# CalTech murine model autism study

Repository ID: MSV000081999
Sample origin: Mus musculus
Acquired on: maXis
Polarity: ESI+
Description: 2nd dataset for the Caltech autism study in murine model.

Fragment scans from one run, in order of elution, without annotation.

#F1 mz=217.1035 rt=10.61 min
mass/charge	Rel. Int.
135.9249	16
141.0536	8
151.9413	4
157.0275	7
169.9523	5
170.9466	5
174.9489	6
175.8716	6
176.9489	3
186.1274	7
192.9642	6
217.1042	100

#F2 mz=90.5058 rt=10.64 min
mass/charge	Rel. Int.
79.0042	39
79.1138	23
88.0032	100
89.0023	64

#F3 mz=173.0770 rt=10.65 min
mass/charge	Rel. Int.
130.9327	4
132.1014	5
132.9283	5
151.9433	10
151.9759	6
153.9563	6
159.9534	5
163.9734	6
173.0780	100

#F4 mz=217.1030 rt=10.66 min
mass/charge	Rel. Int.
133.9280	16
134.8853	6
151.9381	8
156.8875	10
158.1513	9
159.0862	6
171.1473	9
175.9651	8
191.9756	6
192.9156	8
209.9806	6
210.8772	6
217.1056	100

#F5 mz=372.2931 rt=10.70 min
mass/charge	Rel. Int.
87.0260	14
95.0902	11
101.0035	10
124.0900	8
133.9878	9
135.0046	11
145.0693	10
158.0417	10
266.0956	11
268.2987	46
269.2957	9
283.2444	9
284.9111	13
326.2905	20
350.8031	11
359.2822	11
370.2175	15
372.2942	100

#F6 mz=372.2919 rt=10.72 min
mass/charge	Rel. Int.
95.0878	11
117.9685	10
127.1450	10
137.1331	9
184.8873	9
188.0921	13
207.2116	10
229.1181	10
230.0003	11
268.3021	14
283.2469	12
285.0044	9
328.1699	9
331.1392	12
345.2173	14
355.8191	9
370.2917	24
372.2917	100

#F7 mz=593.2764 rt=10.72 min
mass/charge	Rel. Int.
116.9935	4
182.0257	4
220.0754	3
405.2522	3
405.8900	3
432.2057	4
434.2538	4
446.2225	3
447.2537	5
448.2189	4
460.2218	13
461.2357	8
505.2189	8
506.2246	7
533.2578	16
590.1823	4
591.2872	4
593.2778	100

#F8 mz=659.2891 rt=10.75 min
mass/charge	Rel. Int.
136.0086	3
286.9456	3
291.9727	2
295.2111	3
337.0165	3
391.1678	3
417.9153	4
481.1901	3
517.3867	2
550.1995	3
598.1534	2
618.0872	3
638.3115	3
639.3052	8
656.4338	3
657.3235	4
657.4485	10
659.2870	100

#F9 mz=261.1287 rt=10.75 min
mass/charge	Rel. Int.
134.9995	10
139.9757	14
150.0562	13
182.1143	11
201.1100	9
202.8948	14
211.9803	7
220.8485	8
221.0306	5
236.8521	8
241.8543	10
241.8839	11
242.1265	17
244.1184	7
259.1369	7
261.1301	100

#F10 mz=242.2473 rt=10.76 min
mass/charge	Rel. Int.
77.0428	11
84.0781	12
116.9698	11
122.1063	7
158.0079	11
162.9051	6
169.9889	7
194.9116	7
195.0237	6
201.0215	7
212.9552	12
218.0480	10
222.9325	8
223.8858	11
227.1615	8
230.8781	13
238.8624	5
242.2496	100

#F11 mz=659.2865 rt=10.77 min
mass/charge	Rel. Int.
148.0032	3
235.1471	3
239.9084	3
248.9984	3
258.1672	4
264.2646	3
269.2283	3
395.0535	3
407.7005	3
522.6962	3
577.6160	3
582.2473	5
583.2090	5
583.2564	3
639.3049	9
645.2787	3
657.4559	26
659.2896	100

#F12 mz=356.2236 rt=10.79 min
mass/charge	Rel. Int.
99.0641	16
163.1128	12
189.9547	10
193.1986	9
203.8994	11
221.1453	10
225.2227	9
253.8520	9
266.9909	17
292.8034	13
296.2336	11
310.2245	9
318.8561	9
323.1994	11
331.3044	21
349.2993	9
354.2635	11
356.2204	100

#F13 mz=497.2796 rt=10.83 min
mass/charge	Rel. Int.
85.0253	3
184.0711	12
229.1583	8
311.8188	3
327.1981	3
356.2529	4
359.2892	3
431.0887	4
436.0418	4
441.2180	7
442.2214	10
467.1174	7
471.1254	4
473.0996	3
494.5540	7
495.2410	6
495.5604	7
497.2803	100

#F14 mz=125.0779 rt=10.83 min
mass/charge	Rel. Int.
84.9585	100
115.9593	76

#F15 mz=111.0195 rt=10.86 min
mass/charge	Rel. Int.
83.9969	10
87.0070	11
88.0030	100
97.0085	81
98.0064	9
100.0115	22
101.0097	20
101.9492	6
105.9894	7
106.0148	11
109.0154	27

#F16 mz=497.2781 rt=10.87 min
mass/charge	Rel. Int.
85.0251	4
184.0770	5
215.1803	4
295.1247	4
302.9609	4
309.1375	4
350.0447	4
413.0910	7
431.1050	4
434.1034	4
441.2159	8
442.2237	7
454.1120	4
455.2691	5
465.0809	6
494.5645	9
495.5779	11
497.2759	100

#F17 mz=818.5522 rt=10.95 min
mass/charge	Rel. Int.
124.9983	3
184.0725	100
185.0762	4
630.5425	4
631.5563	3
814.6923	5
815.5529	2
815.7025	23
816.5788	7
816.7033	12
818.5541	33

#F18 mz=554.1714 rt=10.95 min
mass/charge	Rel. Int.
207.0318	16
223.0639	59
224.0609	20
225.0414	35
226.0353	12
266.9968	15
268.9763	7
281.0507	19
282.0526	11
285.0091	25
299.0641	34
355.0665	35
356.0571	12
357.0687	9
371.1009	100
372.0992	28
373.0969	19
445.1197	9

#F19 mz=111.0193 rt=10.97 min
mass/charge	Rel. Int.
78.9999	47
83.9956	24
88.0040	65
89.0009	6
91.0108	14
92.0044	9
93.0013	25
93.9934	15
97.0076	100
98.0037	25
100.0133	44
106.0128	14
109.0212	42

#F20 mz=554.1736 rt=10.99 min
mass/charge	Rel. Int.
207.0315	10
223.0613	52
225.0456	26
227.0408	8
281.0481	16
282.0496	8
285.0109	15
297.0869	13
299.0605	9
301.0622	7
355.0688	36
356.0739	17
357.0693	8
371.0982	100
372.1028	30
373.0972	12
412.7770	7
519.1334	6

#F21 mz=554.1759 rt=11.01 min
mass/charge	Rel. Int.
83.0864	12
149.0572	13
190.8962	12
207.0334	21
223.0648	47
224.0606	23
225.0437	42
267.0015	18
281.0500	18
287.0141	16
300.0588	17
355.0703	43
356.0721	20
371.1023	100
373.0892	19
412.2690	12
412.7828	41
550.6326	17

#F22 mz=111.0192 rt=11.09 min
mass/charge	Rel. Int.
78.9970	18
84.9942	10
87.0070	7
88.0034	100
89.0014	12
91.0084	10
97.0070	75
97.9974	14
99.0382	10
100.0135	47
101.0095	6
106.0143	36
108.9358	4
109.0180	17

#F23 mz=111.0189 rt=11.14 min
mass/charge	Rel. Int.
77.9972	10
79.0011	29
82.9970	12
83.9937	14
87.0019	7
88.0026	65
88.0250	16
88.0438	10
89.0021	14
97.0090	100
97.9815	13
98.0033	10
109.0159	15
111.0224	21

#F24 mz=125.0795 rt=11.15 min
mass/charge	Rel. Int.
78.0315	34
80.0487	70
83.0616	20
115.0261	39
115.9627	79
116.9720	55
117.9603	24
125.0771	100

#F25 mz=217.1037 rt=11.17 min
mass/charge	Rel. Int.
133.9315	19
135.9210	6
136.0838	5
153.9353	10
171.9341	7
174.9569	16
176.9594	9
192.9793	7
217.1025	100

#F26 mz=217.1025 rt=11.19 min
mass/charge	Rel. Int.
95.0826	9
118.9636	9
133.9303	31
133.9691	6
134.9241	4
135.9323	8
153.9312	6
158.0088	6
174.8985	5
174.9595	15
193.9704	6
194.9940	3
217.1037	100

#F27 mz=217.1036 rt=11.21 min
mass/charge	Rel. Int.
80.9479	6
82.9436	6
102.0534	4
133.9291	6
135.9212	3
174.9600	8
174.9878	5
176.9529	5
192.9637	11
194.0006	4
217.1035	100

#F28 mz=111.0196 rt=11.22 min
mass/charge	Rel. Int.
78.9962	28
83.9963	17
88.0029	94
89.0004	19
91.0075	17
93.0021	20
97.0087	66
97.9995	38
100.0114	100
106.0151	58
109.0188	17

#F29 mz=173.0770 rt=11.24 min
mass/charge	Rel. Int.
86.0977	10
130.9294	7
132.0025	6
133.9259	18
145.9568	13
151.9405	8
169.0665	7
173.0775	100

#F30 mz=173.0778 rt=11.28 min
mass/charge	Rel. Int.
103.0480	6
130.0439	6
131.0568	8
132.9430	8
133.9309	11
173.0748	100

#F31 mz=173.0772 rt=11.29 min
mass/charge	Rel. Int.
87.0416	6
98.9498	10
130.0640	10
150.9874	11
151.9361	5
153.9531	4
160.9741	8
173.0768	100

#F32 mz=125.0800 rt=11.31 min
mass/charge	Rel. Int.
92.0065	15
106.0247	27
115.9667	34
115.9950	19
116.9685	19
118.9636	14
122.0203	20
125.0809	100

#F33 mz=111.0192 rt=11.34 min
mass/charge	Rel. Int.
78.9999	94
83.9974	11
88.0032	100
88.9992	13
91.0073	26
93.9999	11
97.0093	71
98.0034	21
100.0080	27
101.0092	11
106.0138	25
109.0194	37
111.0208	27

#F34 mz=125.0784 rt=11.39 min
mass/charge	Rel. Int.
78.0335	52
107.0614	38
115.0308	68
115.9638	100

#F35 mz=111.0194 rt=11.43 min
mass/charge	Rel. Int.
78.9967	48
83.9957	52
84.9941	10
88.0035	100
89.0016	8
93.0008	12
96.9644	9
97.0100	82
98.0022	18
100.0106	27
106.0113	21
109.0169	20
111.0194	7

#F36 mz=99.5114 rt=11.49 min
mass/charge	Rel. Int.
74.9354	31
83.9927	36
97.0073	100

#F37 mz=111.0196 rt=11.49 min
mass/charge	Rel. Int.
78.9974	17
79.9925	19
83.9958	28
88.0035	85
93.0035	23
97.0088	100
100.0100	43
109.0153	22

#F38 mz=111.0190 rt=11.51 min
mass/charge	Rel. Int.
78.9964	46
88.0037	95
89.0020	26
97.0083	100
98.0047	59
100.0106	60
109.0150	44

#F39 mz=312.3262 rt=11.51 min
mass/charge	Rel. Int.
82.9437	8
109.1056	11
157.9836	10
163.0715	8
175.1436	9
184.8853	8
185.8887	8
195.1250	9
224.0302	9
226.8923	8
228.9561	9
254.1296	8
257.0892	8
271.2868	10
279.1667	26
293.1053	13
310.3163	12
312.3291	100

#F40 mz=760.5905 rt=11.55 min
mass/charge	Rel. Int.
124.9969	4
184.0712	100
185.0764	6
342.3185	2
497.3538	2
577.5314	4
643.1186	3
705.1716	2
758.5698	19
758.6400	2
760.5888	26

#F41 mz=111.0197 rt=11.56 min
mass/charge	Rel. Int.
78.9973	36
83.9930	8
88.0031	100
88.1109	4
89.0010	5
91.0097	6
93.0428	7
97.0077	28
98.0046	9
100.0111	24
101.0122	5
102.9540	6
106.0121	15
108.9830	7
109.0107	7
111.0204	7

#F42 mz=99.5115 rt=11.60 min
mass/charge	Rel. Int.
88.0021	18
88.5068	19
90.5045	38
97.0028	23
97.5132	12
99.5111	100

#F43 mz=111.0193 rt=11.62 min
mass/charge	Rel. Int.
78.9986	68
83.9952	23
88.0028	100
89.0004	9
92.0060	14
92.9974	10
97.0082	63
99.9995	12
100.0147	63
100.9976	7
101.0142	28
106.0152	28
109.0185	36
109.0707	6

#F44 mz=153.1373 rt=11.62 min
mass/charge	Rel. Int.
118.8770	11
129.9986	10
131.9565	8
153.1359	100

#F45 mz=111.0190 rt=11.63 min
mass/charge	Rel. Int.
78.9978	34
83.9993	13
88.0052	100
89.0008	31
97.0074	68
100.0145	85
101.0123	10

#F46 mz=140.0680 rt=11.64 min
mass/charge	Rel. Int.
122.0709	7
126.9751	15
127.9540	8
131.9694	11
140.0658	100

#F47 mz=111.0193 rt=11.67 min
mass/charge	Rel. Int.
78.9980	14
83.9795	20
84.9927	16
88.0048	37
97.0089	100
100.0094	21
101.0113	17
107.0115	19
109.0178	73

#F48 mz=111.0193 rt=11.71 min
mass/charge	Rel. Int.
88.0040	100
89.0004	33
91.9983	14
97.0089	53
103.9651	23
106.0112	44

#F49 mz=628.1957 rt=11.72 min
mass/charge	Rel. Int.
207.0322	13
223.0622	38
224.0640	11
225.0411	37
226.0437	11
266.9983	22
281.0515	28
285.0069	24
297.0828	17
299.0597	37
355.0680	62
356.0695	19
357.0685	11
359.0241	11
371.1003	100
372.1010	24
373.0989	18
445.1204	22

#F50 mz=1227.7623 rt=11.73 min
mass/charge	Rel. Int.
126.0521	9
144.0617	15
204.0861	42
252.2695	19
264.2684	48
265.2767	12
282.2760	24
502.4987	19
520.5068	100
521.5063	21
538.5136	12
682.5641	15
844.6174	10
1006.6469	13
1024.6816	41
1025.6844	23
1209.7571	15
1227.7578	27

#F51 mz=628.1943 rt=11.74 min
mass/charge	Rel. Int.
207.0311	9
223.0620	40
224.0619	8
225.0416	14
266.9999	9
281.0491	11
285.0088	10
297.0799	15
299.0587	16
300.0596	6
355.0688	44
356.0686	12
357.0641	6
371.0994	100
372.0998	34
373.0969	18
445.1211	23
446.1186	9

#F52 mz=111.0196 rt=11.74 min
mass/charge	Rel. Int.
78.9981	43
83.9951	43
88.0039	100
89.0005	15
91.0070	20
93.0007	16
97.0072	38
97.1142	8
98.0087	12
100.0135	10
106.0148	34
107.0026	11

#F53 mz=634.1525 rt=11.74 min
mass/charge	Rel. Int.
207.0302	27
223.0588	41
224.0658	22
225.0432	25
268.9913	21
301.0560	21
355.0675	40
356.0679	26
357.0674	46
358.0683	46
371.0958	19
372.1046	58
373.1015	48
374.0986	66
375.0950	41
447.1180	25
449.1162	28
634.1476	100

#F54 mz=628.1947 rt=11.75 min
mass/charge	Rel. Int.
207.0311	12
223.0631	44
224.0653	6
225.0410	19
266.9951	8
281.0533	11
285.0088	14
297.0802	14
299.0611	20
355.0687	50
356.0695	13
357.0634	8
371.1014	100
372.0999	29
373.1013	22
429.0904	6
445.1171	25
446.1183	12

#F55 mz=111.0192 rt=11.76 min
mass/charge	Rel. Int.
79.0000	92
88.0046	90
93.0011	27
97.0084	94
98.0059	43
98.9961	27
100.0107	82
101.0117	26
106.0120	100
107.0125	20
111.0202	27

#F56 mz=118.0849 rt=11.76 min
mass/charge	Rel. Int.
106.9345	6
118.0854	100

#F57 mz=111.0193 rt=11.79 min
mass/charge	Rel. Int.
78.9975	23
88.0030	100
88.9997	8
96.0102	10
97.0080	31
99.9894	3
100.0092	17
109.0162	15

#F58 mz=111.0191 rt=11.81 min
mass/charge	Rel. Int.
79.9987	20
88.0037	100
88.9997	43
93.0023	28
97.0110	99
97.9958	26
99.0005	21
100.0123	57
106.0135	22
109.0206	40

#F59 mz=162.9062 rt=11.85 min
mass/charge	Rel. Int.
102.0948	40
123.0523	31
127.9707	16
162.9055	100

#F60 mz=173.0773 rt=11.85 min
mass/charge	Rel. Int.
139.9824	5
156.9709	11
173.0760	100

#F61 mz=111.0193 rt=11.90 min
mass/charge	Rel. Int.
83.9936	9
88.0043	78
96.9719	6
97.0087	100
98.0043	24
98.9955	8
100.0099	16
106.0128	7
109.0191	14

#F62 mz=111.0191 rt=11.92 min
mass/charge	Rel. Int.
79.0111	19
79.9855	10
79.9974	15
83.9967	17
88.0030	100
88.9945	18
91.0027	16
97.0105	97
97.9984	19
100.0123	28
101.9758	22
106.0153	23
109.0174	18
109.1072	6

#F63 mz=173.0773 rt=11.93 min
mass/charge	Rel. Int.
130.0613	10
131.0644	14
132.0627	10
173.0795	100

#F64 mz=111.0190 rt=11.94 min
mass/charge	Rel. Int.
78.9949	18
83.9944	21
88.0047	100
88.9977	17
92.9695	28
95.0105	25
97.0069	78
100.0142	19
101.0099	22
102.9539	13
106.0133	14
109.0181	22

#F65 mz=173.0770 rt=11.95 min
mass/charge	Rel. Int.
80.9446	7
99.0682	7
128.1048	7
130.0608	4
151.9393	4
154.0925	7
154.9653	5
173.0759	100

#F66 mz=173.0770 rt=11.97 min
mass/charge	Rel. Int.
89.9055	10
133.9328	6
171.0151	10
173.0765	100

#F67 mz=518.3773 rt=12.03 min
mass/charge	Rel. Int.
147.0078	6
249.0676	23
305.1295	21
349.1359	6
354.9739	5
361.1928	62
362.1974	15
364.2083	5
402.1328	6
417.2537	56
418.2440	7
473.3154	100
474.2455	7
474.3260	18
475.3224	5
490.0567	5
515.3569	14
516.3541	8

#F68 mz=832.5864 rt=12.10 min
mass/charge	Rel. Int.
124.9965	6
146.9811	40
164.0257	5
184.0726	100
207.9949	6
265.9910	6
627.5265	7
649.5140	29
650.5095	9
651.5336	18
652.5368	19
689.6348	13
773.5056	26
774.5113	24
776.5225	5
829.5608	12
830.5970	6
832.5883	91

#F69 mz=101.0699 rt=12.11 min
mass/charge	Rel. Int.
98.0078	6
101.0686	100

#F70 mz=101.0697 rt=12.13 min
mass/charge	Rel. Int.
86.9944	9
101.0697	100

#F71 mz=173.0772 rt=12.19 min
mass/charge	Rel. Int.
128.1034	14
130.0569	12
133.9256	4
173.0784	100

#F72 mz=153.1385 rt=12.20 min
mass/charge	Rel. Int.
113.9166	6
153.1390	100

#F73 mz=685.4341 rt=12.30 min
mass/charge	Rel. Int.
87.0424	6
184.0703	5
202.0572	2
208.9094	3
224.2344	3
258.1615	2
323.6577	2
327.0773	2
370.1529	2
429.2351	2
497.2667	2
552.3295	2
619.4395	2
649.3606	2
681.4130	2
683.4635	4
683.9296	2
685.4342	100

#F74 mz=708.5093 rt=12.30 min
mass/charge	Rel. Int.
327.0786	17
338.7403	13
362.6522	10
383.1385	12
439.1999	26
440.2168	34
495.2652	91
496.2884	16
529.4827	12
551.3303	56
552.3342	25
607.3871	58
608.3950	22
663.4564	55
664.4456	26
706.4519	10
706.7661	17
708.5129	100
